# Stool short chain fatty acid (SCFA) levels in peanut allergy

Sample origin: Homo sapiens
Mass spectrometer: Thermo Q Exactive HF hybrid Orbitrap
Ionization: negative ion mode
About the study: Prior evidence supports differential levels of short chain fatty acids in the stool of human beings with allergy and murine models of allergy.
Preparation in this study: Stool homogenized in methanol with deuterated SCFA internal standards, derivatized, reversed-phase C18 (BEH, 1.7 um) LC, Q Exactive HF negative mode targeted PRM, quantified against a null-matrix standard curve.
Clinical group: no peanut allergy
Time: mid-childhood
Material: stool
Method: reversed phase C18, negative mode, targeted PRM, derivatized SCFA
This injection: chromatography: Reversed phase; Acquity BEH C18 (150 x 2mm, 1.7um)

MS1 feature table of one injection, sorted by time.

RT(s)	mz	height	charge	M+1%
317	411.855	6.7e3	-	-
317	226.900	5.9e3	-	-
317	177.952	5.9e3	-	-
317	181.016	1.2e4	-	-
318	282.074	9.2e3	-	-
318	184.918	6.4e3	-	-
318	189.053	6.0e3	-	-
318	194.966	5.5e3	-	-
318	418.847	5.2e3	-	-
318	420.153	8.3e3	-	-
318	416.847	6.6e3	-	-
319	441.893	6.5e3	-	-
319	231.955	5.4e3	-	-
319	434.874	5.1e3	-	-
319	165.930	5.1e3	-	-
319	174.914	2.5e4	-	-
319	492.806	6.4e3	-	-
319	215.926	5.3e3	-	-
319	445.832	4.9e3	-	-
319	199.921	5.5e3	-	-
319	183.913	5.0e3	-	-
320	348.168	2.7e4	1	21
320	182.921	1.3e4	-	-
320	362.167	9.2e3	-	-
320	420.274	3.0e4	1	32
320	235.861	1.4e4	-	-
320	248.910	6.4e3	-	-
320	363.889	5.0e3	-	-
320	237.898	4.9e3	-	-
320	235.962	6.7e3	-	-
320	353.203	5.6e3	-	-
321	359.148	1.7e4	-	-
321	199.899	1.1e4	-	-
321	308.907	6.5e3	-	-
321	228.994	5.6e3	-	-
321	365.903	5.0e3	-	-
321	320.891	6.9e3	-	-
321	192.932	6.4e3	-	-
321	324.908	6.1e3	-	-
321	190.904	5.8e3	-	-
321	327.860	5.3e3	-	-
321	238.083	1.2e4	-	-
321	267.887	8.4e3	-	-
321	332.932	7.5e3	-	-
321	400.910	6.9e3	-	-
321	325.907	6.4e3	-	-
321	324.943	5.8e3	-	-
321	239.935	4.9e3	-	-
322	331.109	1.3e4	-	-
322	199.899	1.1e4	-	-
322	468.164	9.6e3	-	-
322	180.813	7.0e3	-	-
322	276.922	6.9e3	-	-
322	489.872	6.6e3	-	-
322	423.844	6.1e3	-	-
322	182.921	1.7e4	-	-
322	163.039	4.9e3	-	-
322	328.090	1.2e4	-	-
323	456.880	5.0e3	-	-
323	294.915	7.5e3	-	-
323	343.894	6.7e3	-	-
323	481.877	4.9e3	-	-
323	244.888	6.8e3	-	-
323	300.932	6.1e3	-	-
323	194.966	5.9e3	-	-
323	224.883	5.1e3	-	-
323	380.923	5.1e3	-	-
323	316.897	5.0e3	-	-
323	322.152	4.9e3	-	-
323	242.876	7.1e3	-	-
324	385.939	8.5e3	-	-
324	415.867	6.3e3	-	-
324	324.943	5.5e3	-	-
324	256.937	5.2e3	-	-
324	155.873	5.2e3	-	-
324	362.941	1.0e4	-	-
324	326.100	1.6e4	-	-
324	228.903	1.1e4	-	-
324	339.912	6.8e3	-	-
324	182.921	1.4e4	-	-
324	199.899	1.2e4	-	-
324	180.812	8.5e3	-	-
324	294.110	8.1e3	-	-
324	207.051	6.0e3	-	-
324	207.976	5.4e3	-	-
324	418.847	5.3e3	-	-
324	272.945	5.1e3	-	-
325	291.035	1.1e4	-	-
325	282.073	6.9e3	-	-
325	237.956	4.9e3	-	-
325	366.179	9.2e3	-	-
325	237.908	6.2e3	-	-
325	390.892	5.8e3	-	-
325	174.933	5.3e3	-	-
326	265.928	5.6e3	-	-
326	224.883	5.1e3	-	-
326	336.168	1.1e4	-	-
326	314.874	7.7e3	-	-
326	285.927	5.0e3	-	-
326	199.899	1.2e4	-	-
326	166.014	8.2e3	-	-
326	179.997	8.0e3	-	-
326	187.061	6.6e3	-	-
326	382.912	5.1e3	-	-
327	166.926	1.3e4	-	-
327	207.012	8.8e3	-	-
327	283.954	5.1e3	-	-
327	243.011	7.3e3	-	-
327	366.888	5.4e3	-	-
327	288.915	5.4e3	-	-
328	174.997	2.3e4	-	-
328	182.921	1.5e4	-	-
328	235.992	1.3e4	-	-
328	412.163	1.1e4	-	-
328	321.966	9.4e3	-	-
328	192.890	5.3e3	-	-
328	348.860	5.3e3	-	-
328	322.914	5.0e3	-	-
328	322.957	1.4e4	-	-
328	354.026	8.9e3	-	-
328	323.910	7.7e3	-	-
328	249.905	7.5e3	-	-
328	303.932	6.5e3	-	-
328	365.903	5.6e3	-	-
328	320.959	2.2e4	-	-
328	338.061	1.4e4	-	-
328	225.065	1.3e4	-	-
328	180.812	8.9e3	-	-
328	414.890	6.1e3	-	-
328	460.858	5.6e3	-	-
328	154.946	5.1e3	-	-
328	366.172	1.8e4	-	-
328	368.991	1.3e4	-	-
328	323.964	8.1e3	-	-
328	295.906	6.2e3	-	-
328	342.825	6.0e3	-	-
329	360.043	1.3e4	-	-
329	262.042	1.2e4	-	-
329	436.978	7.3e3	-	-
329	423.843	5.6e3	-	-
329	183.913	5.4e3	-	-
329	174.933	5.2e3	-	-
329	456.880	5.1e3	-	-
329	292.871	4.8e3	-	-
329	166.014	8.1e3	-	-
329	361.109	7.1e3	-	-
329	194.966	5.2e3	-	-
329	428.093	1.0e4	-	-
329	254.927	6.5e3	-	-
329	460.029	5.8e3	-	-
329	334.881	5.0e3	-	-
329	429.168	7.7e3	-	-
329	325.907	7.2e3	-	-
330	314.100	7.4e3	-	-
330	300.932	7.4e3	-	-
330	259.920	6.8e3	-	-
330	309.880	6.0e3	-	-
330	324.943	5.5e3	-	-
330	237.956	5.5e3	-	-
330	216.937	5.4e3	-	-
330	248.891	5.4e3	-	-
330	288.915	5.2e3	-	-
330	199.921	4.9e3	-	-
330	244.041	1.1e4	-	-
330	350.077	5.8e3	-	-
330	218.015	2.9e4	-	-
330	218.970	9.4e3	-	-
330	380.923	6.3e3	-	-
330	317.893	6.2e3	-	-
331	244.888	5.5e3	-	-
331	390.892	5.2e3	-	-
331	173.081	2.3e4	-	-
331	182.045	1.7e4	-	-
331	154.014	7.1e3	-	-
331	416.847	5.5e3	-	-
331	215.926	4.9e3	-	-
331	181.038	2.9e4	-	-
331	314.936	1.6e4	-	-
331	306.904	9.6e3	-	-
331	240.925	5.7e3	-	-
331	259.968	5.4e3	-	-
331	215.010	2.0e4	-	-
331	178.025	1.6e4	-	-
331	363.876	7.4e3	-	-
331	277.936	7.0e3	-	-
331	179.033	6.7e3	-	-
331	264.910	5.8e3	-	-
331	155.071	4.9e3	-	-
331	421.843	4.9e3	-	-
332	249.032	8.1e3	-	-
332	354.125	6.6e3	-	-
332	415.867	4.9e3	-	-
332	235.862	1.3e4	-	-
332	304.907	1.1e4	-	-
332	158.892	4.9e3	-	-
332	324.964	1.3e4	-	-
332	306.121	1.1e4	-	-
332	227.967	6.0e3	-	-
332	173.118	5.7e3	-	-
332	332.932	5.3e3	-	-
332	280.928	1.0e4	-	-
332	339.912	7.9e3	-	-
332	441.893	6.1e3	-	-
332	193.926	5.4e3	-	-
332	300.932	5.1e3	-	-
332	231.955	5.0e3	-	-
332	226.047	4.9e3	-	-
332	281.935	4.9e3	-	-
333	279.938	2.0e4	-	-
333	392.952	1.4e4	-	-
333	492.120	1.0e4	-	-
333	355.894	6.7e3	-	-
333	348.860	5.8e3	-	-
333	180.083	2.1e4	-	-
333	290.874	6.5e3	-	-
333	164.895	6.0e3	-	-
333	151.039	5.7e3	-	-
333	267.887	5.4e3	-	-
333	226.110	5.0e3	-	-
333	294.035	2.5e4	-	-
333	182.921	1.3e4	-	-
333	180.000	4.9e3	-	-
333	316.017	1.0e4	-	-
333	194.988	8.1e3	-	-
333	225.062	7.4e3	-	-
333	308.907	6.9e3	-	-
333	395.962	6.2e3	-	-
333	192.932	6.1e3	-	-
333	270.949	5.8e3	-	-
333	163.039	5.1e3	-	-
333	184.918	5.0e3	-	-
333	160.841	5.0e3	-	-
334	360.105	2.5e4	-	-
334	238.083	1.9e4	-	-
334	399.993	7.7e3	-	-
334	396.986	2.7e4	-	-
334	410.020	2.4e4	-	-
334	428.093	1.2e4	-	-
334	208.072	1.2e4	-	-
334	415.867	6.2e3	-	-
334	189.889	5.4e3	-	-
334	228.994	5.2e3	-	-
335	442.991	2.9e4	1	16
335	336.016	1.9e4	-	-
335	332.004	9.5e3	-	-
335	380.006	9.0e3	-	-
335	321.048	8.3e3	-	-
335	364.077	7.8e3	-	-
335	492.974	7.7e3	-	-
335	163.897	7.0e3	-	-
335	183.913	6.8e3	-	-
335	278.971	6.8e3	-	-
335	248.891	4.9e3	-	-
335	404.003	2.6e4	-	-
335	378.009	2.6e4	-	-
335	315.059	2.2e4	1	33
335	350.030	2.0e4	-	-
335	486.955	1.7e4	-	-
335	288.040	1.6e4	-	-
335	372.012	1.5e4	-	-
335	350.077	1.4e4	-	-
335	478.008	1.0e4	-	-
335	371.992	9.9e3	-	-
335	249.905	8.0e3	-	-
335	272.944	6.7e3	-	-
335	168.920	6.2e3	-	-
335	152.046	5.9e3	-	-
335	391.981	5.3e3	-	-
335	414.996	5.1e3	-	-
335	234.052	2.9e4	-	-
335	351.988	1.9e4	-	-
335	405.028	1.0e4	-	-
335	236.068	8.2e3	-	-
335	377.096	6.8e3	-	-
335	207.051	5.8e3	-	-
335	421.976	5.8e3	-	-
335	399.193	1.9e4	-	-
335	471.991	1.2e4	-	-
335	445.997	1.1e4	-	-
335	360.044	8.8e3	-	-
335	274.045	6.7e3	-	-
335	362.973	5.7e3	-	-
335	216.937	5.3e3	-	-
335	207.012	5.2e3	-	-
335	439.980	5.1e3	-	-
336	178.815	3.0e4	-	-
336	206.057	1.9e4	-	-
336	350.980	8.2e3	-	-
336	464.973	1.4e4	-	-
336	366.179	1.0e4	-	-
336	180.812	1.0e4	-	-
336	400.910	9.2e3	-	-
336	322.055	8.5e3	-	-
336	365.903	7.1e3	-	-
336	327.897	6.6e3	-	-
336	294.915	5.6e3	-	-
336	295.882	5.3e3	-	-
336	182.921	1.5e4	-	-
336	155.873	6.0e3	-	-
336	453.856	5.2e3	-	-
337	215.010	3.0e4	-	-
337	429.034	8.7e3	-	-
337	333.896	7.6e3	-	-
337	352.920	6.9e3	-	-
337	224.883	6.2e3	-	-
337	287.913	5.7e3	-	-
337	375.143	2.8e4	-	-
337	392.133	1.4e4	-	-
337	182.921	1.4e4	-	-
338	356.941	8.2e3	-	-
338	234.158	7.7e3	-	-
338	207.984	6.7e3	-	-
338	244.960	6.0e3	-	-
338	343.894	5.9e3	-	-
338	174.996	2.6e4	-	-
338	414.890	6.4e3	-	-
338	276.923	6.0e3	-	-
338	173.118	5.5e3	-	-
338	354.897	5.4e3	-	-
338	406.101	5.0e3	-	-
338	268.094	9.0e3	-	-
338	336.168	9.0e3	-	-
338	171.019	8.0e3	-	-
338	156.915	6.3e3	-	-
338	267.848	5.3e3	-	-
338	158.892	5.2e3	-	-
338	256.937	6.2e3	-	-
338	366.888	6.2e3	-	-
338	237.956	5.4e3	-	-
339	174.914	2.6e4	-	-
339	346.116	1.6e4	-	-
339	489.872	5.8e3	-	-
339	468.897	5.4e3	-	-
339	209.919	5.9e3	-	-
339	185.006	5.4e3	-	-
339	436.878	1.6e4	-	-
339	222.886	7.2e3	-	-
339	271.925	6.5e3	-	-
339	334.881	5.8e3	-	-
339	384.863	5.7e3	-	-
339	259.920	5.4e3	-	-
340	199.899	1.3e4	-	-
340	416.847	6.1e3	-	-
340	187.934	5.7e3	-	-
340	207.976	5.0e3	-	-
340	226.900	4.9e3	-	-
340	166.943	6.4e3	-	-
340	244.888	6.1e3	-	-
340	325.907	5.3e3	-	-
340	288.915	5.2e3	-	-
340	481.877	5.2e3	-	-
340	317.893	5.0e3	-	-
340	182.921	1.2e4	-	-
340	407.873	7.9e3	-	-
340	189.053	5.2e3	-	-
340	380.923	5.2e3	-	-
341	267.887	8.5e3	-	-
341	359.853	6.1e3	-	-
341	314.874	1.2e4	-	-
341	187.097	8.4e3	-	-
341	458.863	8.0e3	-	-
341	318.875	7.8e3	-	-
341	279.000	2.9e4	-	-
341	270.126	2.7e4	-	-
341	342.948	1.2e4	-	-
341	463.896	1.0e4	-	-
341	355.856	9.2e3	-	-
341	168.920	8.3e3	-	-
341	210.937	7.7e3	-	-
341	443.832	7.0e3	-	-
341	376.904	6.7e3	-	-
341	155.873	6.0e3	-	-
342	447.177	1.2e4	-	-
342	243.010	8.0e3	-	-
342	382.912	6.5e3	-	-
342	321.941	2.5e4	-	-
342	323.938	2.1e4	-	-
342	401.171	1.6e4	-	-
342	399.958	1.6e4	-	-
342	462.879	1.2e4	-	-
342	390.893	1.1e4	-	-
342	385.940	1.1e4	-	-
342	495.847	8.8e3	-	-
342	312.073	2.7e4	-	-
342	159.979	1.6e4	-	-
342	155.031	1.1e4	-	-
342	298.970	9.9e3	-	-
342	169.050	7.0e3	-	-
343	297.962	2.4e4	-	-
343	196.343	1.7e4	-	-
343	160.975	1.6e4	-	-
343	288.954	1.5e4	-	-
343	303.996	1.4e4	-	-
343	188.907	2.3e4	-	-
343	179.065	1.8e4	-	-
343	333.051	1.6e4	-	-
343	235.990	1.5e4	-	-
343	332.922	1.5e4	-	-
343	350.924	1.5e4	-	-
343	450.072	3.0e4	-	-
